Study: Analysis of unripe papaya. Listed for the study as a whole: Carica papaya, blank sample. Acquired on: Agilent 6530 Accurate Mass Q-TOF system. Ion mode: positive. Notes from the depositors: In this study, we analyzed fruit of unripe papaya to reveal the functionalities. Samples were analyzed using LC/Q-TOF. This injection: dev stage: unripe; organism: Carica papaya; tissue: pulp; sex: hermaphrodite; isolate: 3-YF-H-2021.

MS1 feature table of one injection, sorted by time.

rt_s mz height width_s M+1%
331 128.027 1.2e3 5 -
331 182.980 1.7e3 2 -
331 130.966 1.7e3 10 -
331 129.021 1.5e3 12 -
332 128.952 1.6e3 24 -
332 153.949 1.3e3 12 -
333 182.975 1.3e3 3 -
334 130.963 1.8e3 2 -
335 203.052 1.8e3 7 -
336 180.086 1.8e3 13 -
336 175.976 1.6e3 7 -
336 158.001 2.0e3 10 -
336 128.950 1.4e3 3 -
337 182.979 1.7e3 6 -
338 130.968 1.8e3 1 -
338 203.054 1.4e3 1 -
339 128.026 1.4e3 10 -
339 328.137 3.6e3 4 -
340 203.052 1.5e3 5 -
341 182.977 1.4e3 1 -
341 232.981 1.2e3 6 -
341 130.964 1.8e3 3 -
341 168.050 3.4e3 14 -
341 151.949 2.1e3 86 -
343 143.001 2.5e3 28 -
343 223.991 1.2e3 6 -
344 203.051 1.9e3 7 -
345 129.023 1.2e3 4 -
346 175.975 1.4e3 5 -
347 143.000 2.5e3 4 -
350 145.048 1.4e3 20 -
350 130.966 2.0e3 30 -
351 143.003 1.9e3 2 -
352 198.097 1.5e3 27 -
353 158.003 1.9e3 10 -
353 128.025 1.5e3 27 -
354 158.001 2.2e3 34 -
354 96.962 1.6e3 12 -
354 203.052 1.7e3 7 -
356 180.085 1.2e3 1 -
